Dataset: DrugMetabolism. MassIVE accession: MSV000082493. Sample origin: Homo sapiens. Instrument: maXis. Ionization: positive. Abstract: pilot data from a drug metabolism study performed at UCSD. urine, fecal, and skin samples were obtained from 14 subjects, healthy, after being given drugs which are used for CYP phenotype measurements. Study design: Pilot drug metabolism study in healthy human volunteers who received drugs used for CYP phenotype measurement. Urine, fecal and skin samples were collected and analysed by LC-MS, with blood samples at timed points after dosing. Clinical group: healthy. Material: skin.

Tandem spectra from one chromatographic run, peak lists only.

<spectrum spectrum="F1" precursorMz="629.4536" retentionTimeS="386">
<mass_to_charge>81.026 82.030 99.076 101.091 115.072 115.108 116.112 117.087 173.152 174.153 175.131 176.135 185.133 214.153 215.158 231.195 233.172 243.177 272.196 289.237 290.235 301.224 307.246 347.275 369.255 427.313 429.282 445.312 487.325 488.334 503.354 543.386 545.365 620.453 627.314 627.473</mass_to_charge>
<h>428 51 135 103 76 757 156 378 794 125 233 117 582 1000 52 287 255 424 195 176 54 72 56 68 95 54 69 68 90 87 56 68 70 53 52 128</h>
</spectrum>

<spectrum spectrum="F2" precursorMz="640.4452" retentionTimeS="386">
<mass_to_charge>81.026 115.107 135.074 149.057 173.154 177.113 187.150 205.162 243.173 249.072 266.260 281.289 289.245 301.220 321.171 325.198 337.103 423.360 564.395 601.435 629.463 634.594 637.396 637.488 637.967 638.407 638.476 638.572 640.445</mass_to_charge>
<h>13 20 8 8 50 8 10 8 19 9 8 7 7 12 7 23 9 8 8 9 10 10 8 15 13 9 38 8 1000</h>
</spectrum>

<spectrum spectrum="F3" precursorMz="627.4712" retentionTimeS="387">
<mass_to_charge>81.027 99.078 101.093 108.083 115.072 115.108 116.111 117.087 157.119 173.151 175.130 185.133 214.154 215.154 231.195 232.201 233.173 234.179 243.174 272.202 289.230 301.216 369.233 371.239 427.308 429.284 487.319 520.060 603.415 622.051 623.030 624.034 625.027 625.055 625.463 625.546</mass_to_charge>
<h>368 49 100 61 107 401 82 188 51 578 80 373 354 65 124 70 75 42 328 119 72 73 43 43 50 152 80 42 46 62 45 1000 57 60 43 45</h>
</spectrum>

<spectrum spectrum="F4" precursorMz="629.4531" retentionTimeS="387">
<mass_to_charge>81.026 101.090 115.108 116.112 117.087 118.092 173.150 174.155 175.131 185.135 214.155 231.195 232.198 233.172 243.176 255.150 272.195 272.700 289.238 291.214 301.216 311.224 330.237 347.280 371.246 387.265 429.279 485.351 487.327 544.390 546.358 559.390 563.381 602.440 617.436 627.478</mass_to_charge>
<h>707 100 825 109 393 57 988 124 150 592 1000 401 66 260 828 106 168 76 156 79 184 85 76 87 141 57 116 74 119 72 71 62 81 66 67 92</h>
</spectrum>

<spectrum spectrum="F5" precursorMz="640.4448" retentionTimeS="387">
<mass_to_charge>99.075 115.111 173.151 185.133 214.156 232.114 272.198 301.219 325.199 330.746 337.105 347.274 359.255 360.751 371.011 610.394 616.534 637.425 637.538 637.977 638.471 638.527 638.605 640.445</mass_to_charge>
<h>12 28 30 7 11 9 11 15 19 7 9 8 7 7 7 8 8 13 7 18 8 7 22 1000</h>
</spectrum>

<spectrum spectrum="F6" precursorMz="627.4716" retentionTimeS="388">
<mass_to_charge>81.025 101.092 115.109 116.110 117.089 157.110 173.150 174.155 175.129 185.133 214.155 227.923 231.192 233.172 243.176 244.156 249.209 272.195 289.233 291.212 301.225 369.253 371.239 445.306 485.341 487.312 503.357 542.007 545.378 601.447 602.436 606.627 619.437 624.034 625.038 625.441</mass_to_charge>
<h>292 66 391 52 243 43 597 62 84 291 608 51 196 38 214 50 50 151 94 45 47 39 96 47 102 37 63 42 75 48 56 51 39 1000 134 42</h>
</spectrum>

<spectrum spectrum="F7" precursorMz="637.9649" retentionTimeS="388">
<mass_to_charge>108.081 115.110 117.086 153.052 155.107 173.154 185.127 186.139 214.162 221.108 222.233 231.200 232.184 233.225 243.177 256.233 267.151 272.178 289.251 293.218 312.386 325.197 337.102 365.154 387.366 423.356 471.327 543.359 564.151 627.755 633.928 635.443 635.530 637.960</mass_to_charge>
<h>272 511 293 304 348 1000 772 315 315 250 293 293 402 337 522 369 358 293 282 348 315 847 663 293 272 543 304 250 304 261 304 380 652 685</h>
</spectrum>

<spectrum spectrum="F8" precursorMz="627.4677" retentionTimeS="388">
<mass_to_charge>81.025 101.091 115.108 117.085 173.153 174.154 175.129 185.090 185.133 214.155 223.102 231.200 232.196 233.179 242.910 243.174 244.175 244.953 272.198 289.236 301.215 339.171 365.146 371.241 387.283 407.305 429.274 458.012 485.343 542.011 543.400 601.432 607.632 624.032 625.041 627.473</mass_to_charge>
<h>214 116 392 215 764 86 163 61 587 562 83 212 67 93 61 396 88 56 116 72 101 56 125 121 76 84 96 56 106 155 56 101 61 1000 247 175</h>
</spectrum>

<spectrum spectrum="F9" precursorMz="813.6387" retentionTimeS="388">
<mass_to_charge>87.035 135.112 147.096 191.112 195.098 228.819 239.252 249.028 303.146 307.263 341.308 345.239 355.072 365.137 366.137 379.241 409.770 435.291 438.277 447.295 467.313 496.335 496.822 504.339 505.337 531.362 632.364 640.433 700.005 757.522 809.517 809.600 810.621 811.586 811.636 813.644</mass_to_charge>
<h>56 46 48 49 46 57 48 48 51 49 53 53 48 66 89 56 66 48 77 82 64 99 80 48 53 48 48 80 54 69 53 59 51 110 197 1000</h>
</spectrum>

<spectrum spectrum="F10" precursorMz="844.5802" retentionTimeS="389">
<mass_to_charge>115.076 133.079 176.138 204.160 222.136 225.072 284.708 311.156 311.234 311.291 321.163 337.110 365.137 427.282 476.855 514.353 563.388 624.407 664.628 665.622 682.625 683.649 711.700 736.954 737.512 779.370 780.683 795.493 840.665 841.539 841.639 841.911 842.094 842.257 842.575 844.580</mass_to_charge>
<h>102 36 44 36 48 40 34 37 63 55 38 87 59 36 37 41 49 44 36 49 58 58 42 38 52 37 49 36 36 37 62 87 58 57 67 1000</h>
</spectrum>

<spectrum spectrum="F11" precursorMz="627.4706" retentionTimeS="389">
<mass_to_charge>81.026 115.109 117.085 133.070 149.061 159.135 161.112 161.130 173.151 174.144 177.136 185.132 214.155 231.191 233.174 241.198 243.175 269.248 291.215 301.232 309.221 311.222 351.950 369.264 394.970 409.228 427.308 429.291 445.326 485.330 545.364 622.023 623.034 624.034 625.034 625.315</mass_to_charge>
<h>111 368 131 61 74 85 59 63 541 59 61 430 243 161 87 59 165 78 98 59 111 80 61 126 83 63 61 172 72 69 63 63 104 1000 70 63</h>
</spectrum>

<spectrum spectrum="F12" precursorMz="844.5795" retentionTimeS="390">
<mass_to_charge>79.061 117.088 151.132 157.119 175.129 215.138 217.125 257.225 267.013 331.223 337.022 337.113 349.277 365.139 389.263 401.993 445.268 447.307 463.303 499.347 527.340 592.877 687.076 738.507 795.586 796.514 841.545 841.595 841.688 841.846 841.905 841.964 842.098 842.247 842.604 844.577</mass_to_charge>
<h>26 30 20 36 77 37 19 26 28 25 47 32 24 49 22 21 20 26 20 37 20 19 24 26 23 22 31 67 36 21 70 22 42 64 139 1000</h>
</spectrum>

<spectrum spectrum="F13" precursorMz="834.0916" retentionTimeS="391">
<mass_to_charge>81.025 99.075 101.092 115.072 117.088 157.102 159.135 173.075 175.132 186.122 206.137 215.142 233.175 235.160 243.159 244.162 264.181 273.186 302.213 331.222 331.739 360.754 389.258 447.295 447.322 505.343 563.378 621.420 679.461 680.458 737.499 795.539 830.058 830.578 831.062 831.620</mass_to_charge>
<h>317 247 266 397 410 192 266 442 378 596 301 711 667 263 365 426 490 593 711 442 272 272 301 333 205 391 545 519 545 237 336 250 269 317 234 1000</h>
</spectrum>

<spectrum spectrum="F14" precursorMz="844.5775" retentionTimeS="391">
<mass_to_charge>79.060 99.078 115.070 133.088 175.131 185.120 186.121 264.183 273.193 335.204 365.137 371.113 389.230 505.335 525.081 535.023 563.370 585.351 619.410 621.415 665.748 679.469 737.504 797.793 812.291 834.096 840.669 841.489 841.590 842.108 842.254 842.526 842.598 842.675 843.076 844.581</mass_to_charge>
<h>17 16 16 14 40 15 25 15 14 17 31 15 18 27 18 18 57 15 19 54 14 20 37 16 17 16 16 15 68 80 29 15 25 18 17 1000</h>
</spectrum>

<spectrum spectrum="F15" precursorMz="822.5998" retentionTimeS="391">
<mass_to_charge>87.040 99.076 108.083 115.068 117.087 133.080 137.103 157.121 159.135 166.124 173.114 175.132 177.135 195.151 204.154 215.148 233.173 234.181 254.174 262.198 273.204 291.217 300.212 320.238 321.245 349.260 367.272 425.314 523.379 541.395 621.427 658.476 717.536 818.573 819.070 820.924</mass_to_charge>
<h>218 184 395 203 889 102 320 291 75 274 133 1000 82 247 329 80 748 186 80 223 75 237 107 165 104 104 150 194 109 102 104 123 90 111 80 80</h>
</spectrum>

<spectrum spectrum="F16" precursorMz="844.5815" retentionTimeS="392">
<mass_to_charge>117.091 137.108 157.099 175.129 175.153 263.256 299.059 330.227 331.233 365.134 389.267 411.140 447.294 499.376 501.362 505.334 506.333 563.381 621.420 622.417 674.441 679.467 680.444 800.489 802.167 834.067 840.662 841.573 841.642 842.104 842.222 842.571 842.602 842.749 843.059 844.581</mass_to_charge>
<h>25 13 20 14 17 11 11 12 22 15 18 13 55 13 19 15 13 25 14 13 13 51 13 12 13 11 17 16 18 75 11 55 59 11 13 1000</h>
</spectrum>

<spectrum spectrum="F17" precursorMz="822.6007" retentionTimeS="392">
<mass_to_charge>87.039 99.078 101.091 108.082 115.072 117.085 118.090 137.105 157.118 158.124 159.133 166.125 175.129 176.136 195.149 204.150 224.168 233.175 234.176 251.185 262.194 289.199 291.217 291.726 292.220 320.239 320.735 349.261 378.272 407.294 425.317 541.395 579.416 599.438 657.469 820.570</mass_to_charge>
<h>170 231 331 742 285 698 129 491 647 161 161 445 640 221 297 494 102 1000 175 122 328 122 401 114 151 180 122 126 107 163 134 136 100 139 161 117</h>
</spectrum>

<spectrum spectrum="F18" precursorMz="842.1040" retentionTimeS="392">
<mass_to_charge>99.072 101.096 117.085 157.104 157.120 158.122 175.130 195.805 235.159 251.181 253.142 291.219 302.210 317.194 365.139 474.304 499.377 503.319 525.348 563.383 564.357 619.410 621.411 679.454 733.514 737.515 833.587 836.411 838.629 839.555 839.653 842.104</mass_to_charge>
<h>404 404 290 281 290 351 404 290 263 368 290 342 263 307 974 281 447 263 307 535 281 430 518 833 316 307 447 298 307 421 1000 921</h>
</spectrum>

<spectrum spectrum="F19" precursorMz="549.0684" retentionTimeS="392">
<mass_to_charge>83.082 95.047 99.075 100.061 100.080 108.082 109.086 115.070 117.086 118.089 137.104 166.126 175.131 176.133 176.996 177.129 207.217 215.013 247.145 258.173 270.185 296.261 298.353 305.135 313.180 313.298 321.147 337.108 485.262 522.230 539.403 546.365 546.404 546.992 547.420 547.490</mass_to_charge>
<h>157 132 553 127 117 1000 152 244 767 122 518 523 843 137 127 137 137 178 132 122 122 127 411 117 132 137 142 193 127 167 167 315 167 157 234 137</h>
</spectrum>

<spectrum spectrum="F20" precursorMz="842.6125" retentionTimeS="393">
<mass_to_charge>117.087 137.120 157.121 166.140 185.112 186.124 215.145 221.128 233.172 244.158 273.206 365.139 389.277 418.287 440.892 447.812 499.381 505.334 526.369 563.393 622.428 679.458 680.475 682.626 737.513 795.560 824.491 827.757 838.594 838.724 839.542 839.659 840.568 840.635 840.688</mass_to_charge>
<h>353 162 170 187 140 302 294 192 459 226 174 272 153 149 149 145 153 451 145 170 238 366 153 136 187 179 149 157 162 230 149 1000 192 392 174</h>
</spectrum>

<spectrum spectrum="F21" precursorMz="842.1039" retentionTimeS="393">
<mass_to_charge>99.074 137.103 175.126 185.113 186.120 197.111 233.181 243.155 273.187 302.204 322.220 331.239 360.256 389.251 446.969 447.277 447.315 505.327 525.369 543.834 563.370 564.385 623.430 679.457 736.495 737.505 795.546 796.547 838.661 839.656 842.110</mass_to_charge>
<h>271 277 259 206 306 253 453 277 335 265 194 318 482 353 194 188 200 335 200 200 553 382 229 218 206 341 194 218 247 759 1000</h>
</spectrum>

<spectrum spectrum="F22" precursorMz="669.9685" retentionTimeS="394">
<mass_to_charge>81.026 99.075 108.082 115.071 117.086 134.087 137.103 157.103 159.134 166.124 175.131 186.126 195.149 195.805 224.170 233.172 234.831 244.168 245.168 273.178 273.694 301.213 302.711 309.285 311.296 325.201 331.208 365.135 366.135 429.279 447.291 561.356 564.382 666.538 667.545 669.972</mass_to_charge>
<h>241 150 360 107 270 60 212 136 72 88 213 86 117 127 105 182 69 139 81 72 79 65 95 95 86 90 62 182 71 102 146 88 76 122 601 1000</h>
</spectrum>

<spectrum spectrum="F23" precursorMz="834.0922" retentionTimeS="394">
<mass_to_charge>81.026 99.077 101.092 115.072 117.087 157.100 157.117 159.136 175.131 186.121 215.143 233.173 235.159 243.155 244.164 273.187 291.217 302.208 302.708 331.225 331.729 360.250 389.261 418.290 447.295 448.299 505.338 563.376 621.421 677.441 679.465 737.502 795.540 830.056 830.564 831.629</mass_to_charge>
<h>194 299 371 166 489 224 307 247 755 875 648 291 123 156 1000 776 288 853 187 365 160 194 302 164 394 127 511 326 443 129 316 321 186 185 275 238</h>
</spectrum>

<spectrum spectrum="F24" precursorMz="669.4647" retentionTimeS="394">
<mass_to_charge>81.028 99.073 101.093 108.080 115.071 115.107 117.086 118.089 157.116 158.123 159.136 166.125 176.138 185.113 186.119 195.151 195.802 214.156 215.142 228.071 233.171 253.849 272.197 273.185 286.196 311.261 325.196 365.133 366.144 389.250 447.297 505.343 666.532 667.492 667.544 669.465</mass_to_charge>
<h>32 49 51 110 55 27 95 48 53 25 40 35 39 89 33 36 39 30 62 27 78 30 25 40 28 34 48 52 32 53 34 47 71 71 110 1000</h>
</spectrum>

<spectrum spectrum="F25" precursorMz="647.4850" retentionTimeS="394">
<mass_to_charge>87.042 101.090 115.106 117.088 117.952 131.103 145.119 173.151 174.141 175.130 177.148 199.027 204.088 215.131 231.054 231.198 233.177 242.182 251.041 263.005 267.118 283.256 284.264 337.103 337.655 338.107 396.299 415.198 425.340 446.249 451.368 497.403 605.106 642.409 644.422 644.517</mass_to_charge>
<h>30 29 98 189 27 25 29 236 32 156 24 24 50 49 24 29 101 25 31 29 32 95 24 1000 25 62 40 30 27 32 28 35 31 33 33 29</h>
</spectrum>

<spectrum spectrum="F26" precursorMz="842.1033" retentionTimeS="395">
<mass_to_charge>87.040 109.096 115.074 117.083 157.100 157.117 175.133 177.126 186.122 206.137 233.178 291.214 322.225 331.732 389.249 398.786 447.297 503.313 505.335 506.333 563.380 564.373 621.425 737.489 795.545 823.461 836.990 838.226 838.642 839.589 839.659 842.101</mass_to_charge>
<h>160 201 283 495 217 227 587 232 283 294 165 330 165 170 325 242 464 196 278 206 320 227 567 191 448 165 222 175 222 263 1000 546</h>
</spectrum>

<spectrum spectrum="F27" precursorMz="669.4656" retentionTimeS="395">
<mass_to_charge>99.076 101.090 108.081 115.074 117.089 154.953 166.124 173.153 175.130 176.137 185.113 195.145 206.139 215.146 233.175 243.161 261.712 272.194 273.187 293.705 301.223 325.195 331.224 365.136 447.295 483.351 505.348 514.858 539.319 666.467 666.539 666.992 667.416 667.503 667.551 669.467</mass_to_charge>
<h>46 35 30 89 76 21 27 102 107 29 29 51 28 39 26 22 23 26 42 24 26 26 26 51 30 27 24 29 22 33 50 84 27 77 131 1000</h>
</spectrum>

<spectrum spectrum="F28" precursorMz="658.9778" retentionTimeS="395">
<mass_to_charge>81.025 97.099 101.094 115.107 117.088 173.111 173.149 175.138 185.134 214.153 215.156 231.194 232.198 243.173 255.162 286.270 289.238 291.192 315.151 319.201 330.252 330.741 348.304 383.148 411.371 439.200 483.380 484.823 487.331 495.264 543.383 551.327 552.354 607.390 643.659 657.468</mass_to_charge>
<h>465 98 128 489 242 104 1000 159 410 465 153 101 122 306 122 92 297 95 92 95 101 208 86 89 245 110 98 95 95 171 144 355 101 101 104 159</h>
</spectrum>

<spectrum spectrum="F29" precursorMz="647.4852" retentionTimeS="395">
<mass_to_charge>99.076 101.096 115.070 115.108 117.088 157.086 173.077 173.152 174.155 175.129 177.146 191.029 203.159 221.080 231.202 232.191 233.175 261.200 267.200 283.267 291.215 307.187 313.166 337.103 338.106 350.270 501.162 548.677 607.443 610.229 626.222 644.508 645.346 645.454 645.544 647.477</mass_to_charge>
<h>31 37 31 190 275 21 27 190 40 205 20 25 41 21 46 37 115 21 39 42 27 20 26 1000 179 29 23 23 21 24 23 21 27 23 37 77</h>
</spectrum>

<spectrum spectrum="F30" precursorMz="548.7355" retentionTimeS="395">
<mass_to_charge>77.055 79.060 87.036 99.075 101.054 101.091 107.893 108.081 109.104 115.073 117.088 137.104 157.120 163.108 175.129 177.086 178.160 193.015 200.176 204.153 220.178 233.170 233.226 245.223 250.250 262.254 292.224 296.335 298.348 307.186 425.316 467.368 478.108 524.396 534.496 545.421</mass_to_charge>
<h>151 121 131 131 161 126 121 990 166 251 528 367 256 136 347 136 126 171 121 171 131 302 201 141 136 1000 121 146 171 151 221 131 126 171 231 156</h>
</spectrum>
